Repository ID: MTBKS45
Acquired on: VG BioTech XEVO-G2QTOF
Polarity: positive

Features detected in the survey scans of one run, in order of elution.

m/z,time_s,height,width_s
154.990,369,4.7e2,3
171.992,369,4.2e2,3
184.983,369,3.3e2,4
159.967,369,2.6e2,2
159.963,370,3.3e2,1
158.001,370,3.1e2,2
156.966,371,3.1e2,2
113.963,372,2.6e2,1
199.990,372,3.9e2,1
111.520,372,2.7e2,1
163.039,372,4.4e2,2
111.525,372,2.7e2,1
171.151,373,3.2e2,1
158.004,373,4.3e2,2
130.007,373,2.9e2,1
110.520,374,2.6e2,1
128.949,374,3.6e2,1
184.985,374,4.1e2,3
141.959,375,5.5e2,2
171.993,376,4.1e2,5
226.181,376,2.8e2,0
169.977,377,4.6e2,1
226.181,377,5.2e2,1
184.988,377,3.1e2,4
111.521,377,3.4e2,1
113.963,378,3.5e2,2
137.986,378,3.3e2,2
182.984,378,5.6e2,1
110.520,378,3.3e2,1
226.179,378,3.3e2,1
199.986,379,4.2e2,4
157.999,379,2.9e2,1
279.095,379,2.8e2,1
171.149,379,2.9e2,3
199.989,380,3.9e2,4
184.991,380,3.2e2,1
159.964,380,2.8e2,1
182.984,381,6.2e2,6
184.982,381,2.7e2,1
158.003,381,5.2e2,3
184.985,382,3.1e2,1
156.963,382,2.9e2,1
130.007,382,2.6e2,1
169.977,382,5.4e2,2
137.987,383,2.7e2,1
156.963,383,2.7e2,1
171.991,383,3.4e2,1
184.986,384,3.4e2,3
111.522,384,2.7e2,1
159.965,385,3.9e2,4
199.984,385,3.2e2,1
113.964,385,3.2e2,3
110.520,385,3.0e2,1
169.978,386,4.2e2,4
171.149,386,4.1e2,2
128.951,386,4.5e2,2
171.995,386,2.8e2,2
171.991,386,4.2e2,2
176.972,387,2.8e2,1
199.992,387,3.0e2,2
184.990,387,2.7e2,1
154.990,387,4.1e2,5
128.949,388,3.5e2,1
184.986,388,3.6e2,2
169.979,388,4.5e2,1
130.009,388,2.7e2,1
171.149,389,2.7e2,1
156.965,389,2.7e2,1
128.950,389,4.3e2,2
110.522,389,2.7e2,2
158.003,390,3.1e2,1
113.964,390,2.9e2,1
141.959,390,5.4e2,4
156.968,390,4.3e2,1
184.985,390,3.5e2,2
182.989,391,3.5e2,1
158.006,391,2.7e2,1
182.982,391,4.3e2,1
171.149,391,2.9e2,2
159.964,392,3.8e2,2
111.523,392,3.5e2,1
184.985,393,3.3e2,2
158.000,393,3.0e2,1
182.988,393,5.4e2,2
154.994,393,2.7e2,1
113.017,394,2.8e2,1
182.986,394,6.1e2,1
113.964,394,3.8e2,1
128.950,394,3.8e2,1
159.966,394,2.8e2,1
110.522,394,2.8e2,1
154.990,394,3.9e2,4
159.962,394,2.7e2,2
171.994,395,3.9e2,1
199.988,395,4.2e2,4
130.008,395,2.7e2,1
184.986,396,3.8e2,2
110.519,396,3.2e2,3
137.987,396,3.3e2,4
139.987,397,3.9e2,1
159.965,397,3.5e2,4
130.008,397,2.7e2,3
156.965,397,2.7e2,3
176.974,397,2.9e2,0
112.519,397,3.6e2,1
158.003,397,4.8e2,4
171.993,398,3.9e2,5
169.978,398,4.5e2,3
199.987,398,5.2e2,1
154.990,398,4.4e2,2
128.949,399,3.5e2,1
199.993,399,2.9e2,1
184.986,400,4.1e2,2
154.992,400,2.7e2,1
128.951,400,4.6e2,2
113.964,400,3.2e2,4
169.978,400,3.1e2,1
200.995,400,2.7e2,1
141.960,400,4.8e2,5
243.102,400,3.7e2,2
137.987,400,3.4e2,2
110.520,400,4.8e2,1
112.519,401,2.7e2,1
141.959,401,5.5e2,1
154.989,401,4.2e2,1
199.988,401,5.2e2,1
128.953,401,3.7e2,3
111.522,401,3.8e2,1
171.150,401,2.9e2,2
276.066,401,2.7e2,2
211.153,402,5.7e2,3
171.995,402,3.8e2,1
182.987,403,5.8e2,1
184.985,403,4.2e2,1
141.957,403,3.7e2,2
158.003,403,3.4e2,1
171.993,404,3.4e2,2
184.985,404,4.0e2,1
159.964,404,3.2e2,4
182.984,404,5.7e2,1
227.130,404,2.8e2,1
158.003,404,3.9e2,4
128.950,405,3.9e2,1
141.960,405,5.0e2,5
169.978,405,3.1e2,3
171.990,405,2.8e2,1
113.964,405,3.3e2,2
139.988,405,2.6e2,3
171.150,406,2.8e2,0
182.987,407,5.4e2,1
199.989,407,4.8e2,3
111.522,407,3.8e2,2
184.985,407,3.6e2,1
154.991,408,4.5e2,4
137.988,408,3.1e2,2
113.967,408,2.9e2,1
110.523,409,2.8e2,2
169.977,409,4.1e2,2
199.987,409,4.4e2,1
130.965,409,5.2e2,1
184.983,410,2.8e2,1
171.993,410,4.2e2,2
171.150,410,2.9e2,1
128.951,410,5.7e2,2
110.520,411,3.4e2,1
199.992,411,2.9e2,1
317.053,411,3.9e2,1
113.963,412,3.2e2,1
163.114,412,3.8e2,3
184.988,412,3.9e2,2
111.518,412,3.0e2,1
199.989,412,4.7e2,4
182.962,412,3.2e2,1
169.978,413,3.8e2,2
139.988,413,2.7e2,0
184.986,413,4.4e2,2
335.059,413,3.2e2,2
156.966,413,3.0e2,2
482.224,413,2.8e2,1
111.522,414,3.3e2,2
141.961,414,4.0e2,1
317.054,414,3.0e2,1
112.518,414,3.7e2,1
169.978,414,3.2e2,2
199.986,415,3.1e2,2
171.997,415,3.0e2,1
176.971,415,2.8e2,1
111.522,416,4.5e2,1
159.967,416,2.7e2,1
184.987,416,5.9e2,1
109.022,417,2.6e2,1
154.989,417,6.0e2,1
159.964,417,3.7e2,1
111.521,417,3.6e2,1
137.987,418,3.6e2,3
154.990,418,3.8e2,3
171.993,418,3.4e2,1
156.966,419,3.0e2,3
171.149,419,3.3e2,2
141.958,419,5.1e2,1
